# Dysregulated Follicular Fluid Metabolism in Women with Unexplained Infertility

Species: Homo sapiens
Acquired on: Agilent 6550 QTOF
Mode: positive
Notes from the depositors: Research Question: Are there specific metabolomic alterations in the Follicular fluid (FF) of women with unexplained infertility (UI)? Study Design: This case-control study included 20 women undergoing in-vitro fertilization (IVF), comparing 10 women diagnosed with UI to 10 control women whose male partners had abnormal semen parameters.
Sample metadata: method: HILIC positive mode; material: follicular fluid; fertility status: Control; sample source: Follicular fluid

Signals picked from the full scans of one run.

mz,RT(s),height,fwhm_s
161.0245,668,1.8e3,67
189.0565,668,1.8e3,63
176.0366,668,1.3e3,39
189.0916,668,1.3e3,43
152.0481,668,1.3e3,54
165.0550,668,1.3e3,56
247.1648,668,1.0e3,54
143.0502,668,1.0e3,58
365.1045,668,8.0e2,37
361.0910,670,7.1e3,46
203.0815,670,3.2e3,157
264.1042,670,2.8e3,360
338.3381,670,2.6e3,55
144.0635,670,1.7e3,73
190.9292,670,1.5e3,101
251.0738,670,1.5e3,35
134.0283,670,1.5e3,55
319.0760,670,1.4e3,47
142.9462,670,1.3e3,154
238.0632,670,1.2e3,46
201.0729,670,1.1e3,43
119.1041,670,1.0e3,48
173.9972,670,9.5e2,66
417.0088,670,9.4e2,35
107.0152,670,9.1e2,43
169.0649,670,8.4e2,46
313.2698,670,6.8e2,42
420.3158,670,6.4e2,63
191.0124,676,7.5e3,123
312.1082,676,2.9e3,25
277.1169,676,2.2e3,46
391.2800,676,1.9e3,91
199.0776,676,1.6e3,47
168.9758,676,1.5e3,81
139.0227,676,1.4e3,59
155.0495,676,1.1e3,43
310.7572,676,1.0e3,96
275.2745,676,8.3e2,65
106.9783,676,8.0e2,29
105.0687,676,6.9e2,26
255.0985,679,7.8e3,17
219.0854,679,4.9e3,84
147.1111,679,2.5e3,330
360.0946,679,1.7e3,47
280.0321,679,1.6e3,42
436.1870,679,1.6e3,81
308.7588,679,1.4e3,92
305.0644,679,1.4e3,34
231.0778,679,1.0e3,39
257.0952,679,1.0e3,24
767.5281,679,7.8e2,47
281.0288,684,7.7e3,46
193.0096,684,3.0e3,131
114.1078,684,2.6e3,234
101.0708,684,2.3e3,117
238.9826,684,2.0e3,47
179.0814,684,1.9e3,105
233.0808,684,1.7e3,201
194.0815,684,1.5e3,33
227.1185,684,1.5e3,50
174.0843,684,1.4e3,59
192.8427,684,1.3e3,105
244.1164,684,1.1e3,43
109.0747,684,1.1e3,67
306.7620,684,9.7e2,67
253.0116,684,9.4e2,79
309.1416,687,8.1e3,84
346.1398,687,7.8e3,200
250.9852,687,7.2e3,41
276.1023,687,6.5e3,16
254.1029,687,3.8e3,229
319.1298,687,3.2e3,66
170.0896,687,2.3e3,67
417.1759,687,1.8e3,36
273.0886,687,1.7e3,56
293.1147,687,1.7e3,94
201.1207,687,1.6e3,148
241.1243,687,1.6e3,55
344.1277,687,1.4e3,94
282.1146,687,1.4e3,24
270.0988,687,1.2e3,68
190.8458,687,1.2e3,101
300.9116,687,1.1e3,59
302.9094,687,1.1e3,54
290.2656,687,1.0e3,117
302.8257,687,9.9e2,47
265.0010,687,9.4e2,28
302.3022,687,8.9e2,74
234.0942,692,8.0e3,16
289.1189,692,7.4e3,637
216.0847,692,3.8e3,16
246.0780,692,3.6e3,223
132.0631,692,3.4e3,29
291.1321,692,3.4e3,72
274.0880,692,3.1e3,16
188.0898,692,2.4e3,70
310.1353,692,1.8e3,25
310.1661,692,1.6e3,66
144.1005,692,1.5e3,131
378.1668,692,1.3e3,123
